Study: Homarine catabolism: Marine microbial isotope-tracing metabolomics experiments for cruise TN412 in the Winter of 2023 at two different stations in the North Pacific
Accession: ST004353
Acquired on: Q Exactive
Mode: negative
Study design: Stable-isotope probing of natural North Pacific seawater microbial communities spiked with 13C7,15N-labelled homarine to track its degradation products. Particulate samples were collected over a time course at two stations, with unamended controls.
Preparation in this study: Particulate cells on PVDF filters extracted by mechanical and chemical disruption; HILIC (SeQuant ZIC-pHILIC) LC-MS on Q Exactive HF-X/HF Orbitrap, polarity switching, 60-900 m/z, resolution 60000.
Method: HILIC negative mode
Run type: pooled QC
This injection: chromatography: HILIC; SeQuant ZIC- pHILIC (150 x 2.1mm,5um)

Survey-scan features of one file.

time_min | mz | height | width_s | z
10.52 | 138.030 | 6.5e4 | 20 | -
10.52 | 211.073 | 6.1e4 | 8 | -
10.52 | 228.089 | 5.5e4 | 19 | -
10.52 | 199.062 | 5.1e4 | 12 | -
10.52 | 143.045 | 4.7e4 | 7 | -
10.52 | 229.084 | 4.0e4 | 7 | -
10.52 | 147.055 | 3.6e4 | 6 | -
10.54 | 96.921 | 1.2e5 | 33 | -
10.54 | 61.003 | 6.5e4 | 11 | -
10.55 | 186.882 | 6.1e4 | 28 | -
10.55 | 147.030 | 4.6e4 | 7 | -
10.55 | 132.019 | 3.8e4 | 36 | -
10.57 | 108.901 | 6.2e4 | 25 | -
10.57 | 105.018 | 3.9e4 | 11 | -
10.57 | 158.035 | 3.9e4 | 40 | -
10.58 | 248.053 | 1.3e5 | 64 | -
10.58 | 149.054 | 4.5e4 | 12 | -
10.58 | 156.041 | 4.1e4 | 9 | -
10.58 | 123.067 | 3.8e4 | 16 | -
10.63 | 61.017 | 1.7e5 | 6 | -
10.64 | 61.017 | 8.1e4 | 13 | -
10.64 | 186.043 | 4.4e4 | 23 | -
10.64 | 195.044 | 4.0e4 | 35 | -
10.66 | 162.838 | 3.5e5 | 4 | -
10.66 | 160.841 | 3.2e5 | 4 | -
10.66 | 197.807 | 2.8e5 | 4 | -
10.66 | 195.810 | 1.9e5 | 3 | -
10.66 | 113.923 | 5.9e4 | 35 | -
10.66 | 215.009 | 4.1e4 | 66 | -
10.66 | 61.005 | 3.7e4 | 19 | -
10.67 | 121.051 | 4.4e5 | 10 | -
10.67 | 132.867 | 6.5e4 | 44 | -
10.67 | 143.035 | 4.7e4 | 14 | -
10.67 | 237.089 | 3.9e4 | 10 | -
10.67 | 199.073 | 3.6e4 | 15 | -
10.69 | 246.057 | 2.9e5 | 60 | -
10.71 | 61.027 | 4.2e4 | 33 | -
10.72 | 95.975 | 3.8e4 | 9 | -
10.74 | 80.024 | 6.8e4 | 18 | -
10.77 | 289.070 | 9.6e4 | 12 | -
10.80 | 110.925 | 3.7e5 | 7 | -
10.80 | 291.067 | 4.1e4 | 10 | -
10.83 | 181.071 | 4.5e4 | 16 | -
10.86 | 61.017 | 1.2e5 | 7 | -
10.86 | 219.045 | 6.8e4 | 13 | -
10.88 | 217.048 | 1.6e5 | 15 | -
10.88 | 185.949 | 5.1e4 | 22 | -
10.88 | 84.027 | 5.0e4 | 23 | -
10.91 | 90.009 | 2.4e5 | 17 | -
10.91 | 173.083 | 1.6e5 | 6 | -
10.91 | 95.024 | 1.5e5 | 18 | -
10.91 | 161.046 | 1.1e5 | 7 | -
10.91 | 126.903 | 6.5e4 | 34 | -
10.91 | 201.078 | 6.5e4 | 13 | -
10.91 | 108.056 | 6.4e4 | 7 | -
10.91 | 155.035 | 4.9e4 | 12 | -
10.91 | 213.089 | 4.9e4 | 21 | -
10.91 | 94.040 | 4.5e4 | 9 | -
10.91 | 205.073 | 4.3e4 | 9 | -
10.91 | 72.992 | 3.9e4 | 11 | -
10.91 | 241.084 | 3.9e4 | 7 | -
10.91 | 119.035 | 3.8e4 | 17 | -
10.91 | 158.054 | 3.7e4 | 10 | -
10.92 | 61.001 | 1.2e5 | 14 | -
10.92 | 185.083 | 7.1e4 | 10 | -
10.92 | 183.951 | 5.2e4 | 33 | -
10.94 | 228.089 | 4.8e4 | 11 | -
10.95 | 250.049 | 4.3e4 | 21 | -
10.99 | 154.017 | 1.1e5 | 14 | -
10.99 | 112.984 | 5.1e4 | 11 | -
11.00 | 197.807 | 3.2e5 | 3 | -
11.00 | 113.923 | 5.1e4 | 13 | -
11.00 | 178.062 | 3.8e4 | 21 | -
11.05 | 167.020 | 1.5e5 | 10 | -
11.05 | 191.056 | 7.6e4 | 9 | -
11.08 | 245.043 | 1.8e5 | 9 | 1
11.08 | 135.029 | 1.7e5 | 9 | -
11.11 | 121.051 | 2.1e5 | 25 | -
11.11 | 157.010 | 4.0e4 | 7 | -
11.13 | 167.078 | 1.3e5 | 10 | -
11.13 | 149.067 | 3.8e4 | 8 | -
11.13 | 166.075 | 3.7e4 | 9 | -
11.17 | 203.056 | 5.1e4 | 10 | -
11.19 | 184.007 | 2.7e5 | 33 | -
11.22 | 89.969 | 1.8e5 | 13 | -
11.22 | 179.056 | 5.0e4 | 11 | -
11.22 | 301.983 | 4.5e4 | 21 | -
11.23 | 142.972 | 2.5e5 | 15 | -
11.23 | 195.976 | 1.9e5 | 15 | -
11.23 | 197.973 | 1.2e5 | 10 | -
11.23 | 125.945 | 6.4e4 | 12 | -
11.23 | 108.919 | 4.7e4 | 12 | -
11.23 | 303.980 | 4.4e4 | 17 | -
11.23 | 356.983 | 4.3e4 | 16 | -
11.25 | 193.979 | 1.5e5 | 13 | -
11.25 | 123.948 | 5.7e4 | 18 | -
11.25 | 250.976 | 5.4e4 | 9 | -
11.25 | 329.483 | 4.6e4 | 14 | -
11.25 | 328.485 | 4.5e4 | 10 | -
11.25 | 330.482 | 3.6e4 | 17 | -
11.27 | 140.975 | 2.8e5 | 15 | -
11.27 | 87.971 | 2.4e5 | 18 | -
11.27 | 144.969 | 8.9e4 | 12 | -
11.27 | 112.984 | 6.6e4 | 23 | -
11.27 | 355.985 | 5.1e4 | 7 | -
11.27 | 97.972 | 4.8e4 | 41 | -
11.28 | 74.939 | 2.4e5 | 16 | -
11.28 | 106.922 | 4.3e4 | 15 | -
11.30 | 112.998 | 5.2e4 | 36 | -
11.30 | 63.991 | 4.1e4 | 14 | -
11.31 | 88.003 | 5.1e4 | 25 | -
11.33 | 90.009 | 1.5e5 | 12 | -
11.34 | 116.024 | 7.1e4 | 18 | -
11.36 | 94.924 | 4.0e5 | 6 | -
11.36 | 146.866 | 2.4e5 | 5 | -
11.36 | 144.869 | 2.2e5 | 6 | -
11.36 | 87.008 | 1.2e5 | 41 | -
11.36 | 148.863 | 8.2e4 | 5 | -
11.36 | 117.018 | 6.1e4 | 26 | -
11.36 | 136.880 | 5.2e4 | 8 | -
11.37 | 92.959 | 3.5e5 | 8 | 1
11.37 | 188.879 | 2.1e5 | 4 | -
11.37 | 206.845 | 1.8e5 | 3 | -
11.37 | 114.919 | 1.6e5 | 35 | 1
11.37 | 186.882 | 1.5e5 | 4 | -
11.37 | 170.913 | 1.3e5 | 5 | -
11.37 | 190.877 | 1.0e5 | 3 | -
11.37 | 156.911 | 9.3e4 | 6 | -
11.37 | 215.033 | 5.5e4 | 15 | -
11.37 | 98.973 | 3.9e4 | 33 | -
11.39 | 168.916 | 1.3e5 | 5 | -
11.39 | 135.894 | 5.5e4 | 7 | -
11.39 | 172.910 | 5.0e4 | 4 | -
11.39 | 74.961 | 3.8e4 | 8 | -
11.39 | 164.839 | 3.8e4 | 4 | -
11.41 | 174.828 | 2.6e5 | 6 | -
11.41 | 150.950 | 1.6e5 | 5 | -
11.41 | 162.838 | 1.4e5 | 5 | -
11.41 | 160.841 | 1.2e5 | 6 | -
11.41 | 152.947 | 1.1e5 | 4 | -
11.41 | 176.825 | 9.3e4 | 6 | -
11.41 | 197.807 | 8.4e4 | 6 | -
11.41 | 208.940 | 7.1e4 | 5 | -
11.41 | 210.938 | 5.3e4 | 8 | -
11.41 | 129.055 | 4.4e4 | 94 | -
11.42 | 91.029 | 3.9e5 | 11 | -
11.42 | 129.018 | 2.7e5 | 5 | -
11.42 | 80.916 | 2.5e5 | 30 | -
11.42 | 82.040 | 2.1e5 | 6 | -
11.42 | 66.008 | 1.5e5 | 5 | -
11.42 | 82.029 | 1.5e5 | 9 | -
11.42 | 123.055 | 1.3e5 | 8 | -
11.42 | 138.066 | 7.1e4 | 9 | -
11.42 | 177.078 | 7.0e4 | 9 | -
11.42 | 195.810 | 6.5e4 | 7 | -
11.42 | 216.780 | 5.7e4 | 9 | -
11.42 | 125.035 | 5.7e4 | 15 | -
11.42 | 199.805 | 4.5e4 | 4 | -
11.42 | 214.783 | 4.4e4 | 7 | -
11.44 | 115.039 | 8.8e4 | 17 | -
11.44 | 61.027 | 4.7e4 | 17 | -
11.45 | 61.036 | 5.2e4 | 6 | -
11.47 | 124.051 | 8.7e4 | 4 | -
11.47 | 243.099 | 4.7e4 | 18 | -
11.48 | 85.028 | 1.2e5 | 15 | -
11.48 | 94.029 | 3.9e4 | 17 | -
11.50 | 133.984 | 1.5e5 | 13 | -
11.50 | 257.948 | 3.8e4 | 11 | -
11.52 | 115.075 | 2.2e5 | 12 | -
11.52 | 134.981 | 1.7e5 | 47 | -
11.52 | 214.080 | 1.3e5 | 26 | -
11.52 | 123.901 | 4.9e4 | 145 | -
11.52 | 174.974 | 3.7e4 | 37 | -
11.53 | 166.054 | 3.3e5 | 173 | 1
11.55 | 61.017 | 1.2e5 | 6 | -
11.56 | 68.013 | 1.5e5 | 4 | -
11.58 | 156.000 | 6.1e4 | 12 | -
11.59 | 88.039 | 1.3e5 | 8 | -
11.61 | 171.006 | 6.0e4 | 11 | -
11.63 | 80.964 | 3.5e5 | 50 | -
11.63 | 95.975 | 2.6e5 | 15 | -
11.63 | 91.021 | 1.5e5 | 45 | -
11.64 | 91.029 | 3.1e5 | 9 | -
11.64 | 68.013 | 2.3e5 | 6 | -
11.64 | 92.024 | 2.1e5 | 7 | -
11.64 | 136.051 | 1.6e5 | 8 | -
11.64 | 61.002 | 1.5e5 | 6 | -
11.64 | 148.051 | 1.4e5 | 7 | -
11.64 | 131.035 | 1.4e5 | 11 | -
11.64 | 134.035 | 1.3e5 | 13 | -
11.64 | 82.029 | 1.2e5 | 6 | -
11.64 | 163.062 | 1.2e5 | 11 | -
11.64 | 95.024 | 1.1e5 | 14 | -
11.64 | 150.066 | 1.1e5 | 6 | -
11.64 | 162.067 | 7.8e4 | 13 | -
11.64 | 121.040 | 6.5e4 | 8 | -
11.64 | 61.027 | 5.9e4 | 9 | -
11.64 | 69.008 | 4.5e4 | 10 | -
11.64 | 210.059 | 3.9e4 | 20 | -
11.66 | 61.115 | 9.5e4 | 21 | -
11.66 | 237.124 | 6.5e4 | 21 | -
11.66 | 134.071 | 5.1e4 | 10 | -
11.66 | 165.040 | 5.1e4 | 8 | -
11.66 | 61.036 | 4.2e4 | 6 | -
11.69 | 81.045 | 1.7e5 | 7 | -
11.69 | 92.049 | 8.3e4 | 31 | -
11.71 | 208.934 | 3.0e5 | 9 | -
11.71 | 134.960 | 2.5e5 | 17 | -
11.71 | 210.931 | 1.4e5 | 7 | -
11.71 | 232.925 | 9.0e4 | 9 | -
11.71 | 170.996 | 7.6e4 | 10 | -
11.71 | 77.968 | 6.6e4 | 18 | -
11.71 | 61.027 | 6.4e4 | 9 | -
11.71 | 155.946 | 6.3e4 | 11 | -
11.71 | 78.966 | 6.1e4 | 14 | -
11.71 | 286.912 | 4.7e4 | 8 | -
11.71 | 212.937 | 4.6e4 | 13 | -
11.71 | 152.970 | 4.5e4 | 17 | -
11.72 | 95.979 | 4.0e5 | 17 | -
11.72 | 71.013 | 3.5e5 | 11 | -
11.72 | 96.976 | 2.6e5 | 16 | -
11.72 | 61.017 | 2.2e5 | 7 | -
11.72 | 173.957 | 1.4e5 | 11 | -
11.72 | 194.906 | 1.4e5 | 16 | -
11.72 | 192.951 | 6.8e4 | 16 | -
11.72 | 96.984 | 6.8e4 | 14 | -
11.72 | 79.956 | 6.2e4 | 14 | -
11.72 | 187.062 | 4.5e4 | 19 | -
11.72 | 116.024 | 4.5e4 | 16 | -
11.72 | 126.002 | 3.7e4 | 9 | -
11.72 | 107.037 | 3.7e4 | 10 | -
11.74 | 61.017 | 1.6e5 | 19 | -
11.74 | 174.954 | 9.4e4 | 9 | -
11.74 | 141.001 | 9.2e4 | 46 | -
11.74 | 174.940 | 5.3e4 | 28 | -
11.74 | 127.025 | 4.6e4 | 10 | -
11.74 | 148.112 | 3.9e4 | 32 | -
11.74 | 156.943 | 3.8e4 | 13 | -
11.75 | 136.957 | 3.8e4 | 17 | -
11.77 | 145.051 | 1.9e5 | 5 | -
11.77 | 68.013 | 1.8e5 | 5 | -
11.77 | 121.051 | 1.8e5 | 5 | -
11.77 | 120.056 | 1.7e5 | 12 | -
11.77 | 148.051 | 1.6e5 | 5 | -
11.77 | 133.051 | 1.4e5 | 5 | -
11.77 | 122.035 | 1.2e5 | 12 | -
11.77 | 159.067 | 1.0e5 | 6 | -
11.77 | 107.043 | 1.0e5 | 14 | -
11.77 | 124.051 | 8.4e4 | 6 | -
11.77 | 111.055 | 8.2e4 | 7 | -
11.77 | 175.062 | 7.5e4 | 12 | -
11.77 | 147.067 | 6.9e4 | 12 | -
11.77 | 189.077 | 6.0e4 | 12 | -
11.77 | 202.073 | 3.8e4 | 10 | -
11.79 | 61.115 | 1.4e5 | 15 | -
11.81 | 110.035 | 9.2e4 | 7 | -
11.81 | 178.036 | 4.8e4 | 15 | -
11.85 | 61.017 | 2.5e5 | 6 | -
11.85 | 211.037 | 4.1e4 | 8 | -
11.88 | 61.002 | 8.8e4 | 15 | -
11.90 | 109.040 | 3.2e5 | 9 | 1
11.90 | 145.051 | 1.6e5 | 9 | -
11.90 | 122.035 | 1.2e5 | 13 | -
11.90 | 90.009 | 9.8e4 | 7 | -
11.90 | 149.046 | 5.3e4 | 11 | -
11.95 | 132.056 | 3.2e5 | 9 | -
11.95 | 105.045 | 1.9e5 | 10 | -
11.95 | 120.056 | 1.7e5 | 8 | -
11.95 | 133.051 | 1.4e5 | 9 | -
11.95 | 146.071 | 5.4e4 | 6 | -
11.95 | 347.032 | 4.3e4 | 15 | -
11.95 | 119.060 | 3.7e4 | 9 | -
11.97 | 135.970 | 3.8e4 | 91 | -
11.98 | 145.061 | 2.2e5 | 11 | -
11.98 | 289.042 | 7.8e4 | 12 | -
11.98 | 276.102 | 6.9e4 | 10 | -
12.00 | 61.115 | 1.1e5 | 14 | -
12.01 | 61.027 | 7.5e4 | 18 | -
12.01 | 289.055 | 3.8e4 | 9 | -
12.05 | 107.035 | 4.5e5 | 4 | -
12.05 | 61.996 | 3.6e5 | 88 | -
12.05 | 92.024 | 1.6e5 | 5 | -
12.05 | 121.051 | 1.2e5 | 5 | -
12.05 | 61.004 | 6.1e4 | 14 | -
12.06 | 61.036 | 5.9e4 | 30 | -
12.08 | 61.017 | 2.9e5 | 5 | -
12.11 | 131.045 | 3.7e4 | 9 | -
12.12 | 238.949 | 4.2e4 | 43 | -
12.15 | 121.051 | 1.0e5 | 5 | -
12.15 | 249.970 | 7.5e4 | 70 | -
12.17 | 219.051 | 3.6e4 | 5 | -
12.20 | 341.109 | 3.6e5 | 13 | 1
12.20 | 92.024 | 3.0e5 | 5 | -
12.20 | 111.019 | 6.7e4 | 13 | -
12.20 | 363.079 | 4.8e4 | 9 | -
12.22 | 61.027 | 6.3e4 | 17 | -
12.22 | 96.008 | 4.3e4 | 8 | -
12.23 | 61.003 | 6.9e4 | 17 | -
12.23 | 173.977 | 4.5e4 | 28 | -
12.23 | 135.982 | 3.8e4 | 29 | -
12.25 | 146.072 | 6.7e4 | 8 | -
12.25 | 108.056 | 6.3e4 | 12 | -
12.25 | 135.055 | 5.7e4 | 8 | -
12.25 | 173.045 | 4.9e4 | 23 | -
12.25 | 212.132 | 4.1e4 | 178 | -
12.25 | 258.944 | 3.9e4 | 32 | -
12.26 | 92.024 | 3.7e5 | 5 | -
12.26 | 145.051 | 3.3e5 | 5 | -
12.26 | 80.964 | 3.2e5 | 12 | -
12.26 | 68.013 | 3.2e5 | 6 | -
12.26 | 82.040 | 3.1e5 | 6 | -
12.26 | 148.051 | 3.0e5 | 6 | -
12.26 | 105.045 | 2.9e5 | 5 | -
12.26 | 136.051 | 2.8e5 | 5 | -
12.26 | 82.029 | 2.8e5 | 5 | -
12.26 | 120.056 | 2.8e5 | 5 | -
12.26 | 163.062 | 2.6e5 | 6 | -
12.26 | 122.035 | 2.5e5 | 7 | -
12.26 | 121.051 | 2.4e5 | 4 | -
12.26 | 66.008 | 2.4e5 | 10 | -
12.26 | 131.035 | 2.3e5 | 5 | -
12.26 | 134.035 | 2.2e5 | 5 | -
12.26 | 81.045 | 2.0e5 | 5 | -
12.26 | 133.051 | 2.0e5 | 5 | -
12.26 | 123.055 | 1.9e5 | 5 | -
12.26 | 171.067 | 1.9e5 | 4 | -
12.26 | 130.040 | 1.9e5 | 5 | -
12.26 | 107.024 | 1.9e5 | 6 | -
12.26 | 150.066 | 1.8e5 | 9 | -
12.26 | 90.009 | 1.8e5 | 4 | -
12.26 | 95.024 | 1.8e5 | 9 | -
12.26 | 110.035 | 1.7e5 | 8 | -
12.26 | 159.067 | 1.7e5 | 5 | -
12.26 | 111.055 | 1.6e5 | 12 | -
12.26 | 118.040 | 1.6e5 | 5 | -
12.26 | 175.062 | 1.6e5 | 5 | -
12.26 | 157.051 | 1.5e5 | 5 | -
12.26 | 124.051 | 1.5e5 | 5 | -
12.26 | 86.024 | 1.4e5 | 6 | -
12.26 | 147.067 | 1.4e5 | 9 | -
12.26 | 108.019 | 1.4e5 | 10 | -
12.26 | 186.078 | 1.3e5 | 6 | -
12.26 | 172.976 | 1.3e5 | 74 | -
12.26 | 65.997 | 1.3e5 | 10 | -
12.26 | 162.067 | 1.2e5 | 9 | -
12.26 | 96.056 | 1.2e5 | 9 | -
12.26 | 121.040 | 1.1e5 | 6 | -
12.26 | 138.066 | 1.1e5 | 14 | -
12.26 | 93.008 | 1.1e5 | 8 | -
12.26 | 189.078 | 1.0e5 | 13 | -
12.26 | 149.046 | 9.9e4 | 12 | -
12.26 | 97.040 | 9.2e4 | 13 | -
12.26 | 67.029 | 8.9e4 | 13 | -
12.26 | 172.062 | 8.0e4 | 6 | -
12.26 | 99.019 | 7.9e4 | 13 | -
12.26 | 69.008 | 7.9e4 | 9 | -
12.26 | 84.019 | 7.6e4 | 6 | -
12.26 | 137.035 | 7.6e4 | 10 | -
12.26 | 173.083 | 7.4e4 | 10 | -
12.26 | 161.046 | 7.3e4 | 10 | -
12.26 | 94.029 | 7.3e4 | 5 | -
12.26 | 144.056 | 7.2e4 | 6 | -
12.26 | 116.024 | 7.0e4 | 8 | -
12.26 | 198.078 | 6.9e4 | 9 | -
12.26 | 187.062 | 6.7e4 | 10 | -
12.26 | 202.073 | 6.6e4 | 10 | -
12.26 | 133.040 | 6.4e4 | 6 | -
12.26 | 89.013 | 6.2e4 | 6 | -
12.26 | 114.019 | 5.9e4 | 10 | -
12.26 | 98.035 | 5.6e4 | 10 | -
12.26 | 113.035 | 5.5e4 | 20 | -
12.26 | 156.056 | 5.0e4 | 5 | -
12.26 | 140.046 | 4.9e4 | 8 | -
12.26 | 100.039 | 4.7e4 | 58 | -
12.26 | 138.030 | 4.7e4 | 7 | -
12.26 | 174.066 | 4.6e4 | 8 | -
12.26 | 183.067 | 4.1e4 | 5 | -
12.26 | 166.061 | 4.0e4 | 8 | -
12.28 | 160.051 | 4.9e4 | 13 | -
12.30 | 190.073 | 3.8e4 | 13 | -
12.31 | 61.017 | 1.6e5 | 9 | -
12.31 | 214.080 | 1.5e5 | 173 | -
12.33 | 257.948 | 4.3e4 | 18 | -
12.34 | 140.965 | 1.4e5 | 42 | -
12.34 | 256.947 | 8.9e4 | 35 | -
12.34 | 77.968 | 3.8e4 | 15 | -
12.36 | 346.056 | 4.8e4 | 9 | -
12.36 | 212.017 | 4.0e4 | 142 | -
12.37 | 156.000 | 6.4e4 | 19 | -
12.37 | 174.974 | 3.8e4 | 29 | -
12.39 | 117.091 | 9.1e4 | 217 | -
12.40 | 107.035 | 3.1e5 | 4 | -
12.40 | 132.056 | 2.4e5 | 4 | -
12.40 | 91.029 | 2.3e5 | 5 | -
12.40 | 92.024 | 1.5e5 | 4 | -
12.40 | 145.051 | 1.1e5 | 5 | -
12.43 | 144.014 | 4.0e4 | 9 | -
12.45 | 61.017 | 1.9e5 | 4 | -
12.47 | 104.034 | 8.2e4 | 9 | -
12.53 | 74.024 | 1.5e5 | 18 | -
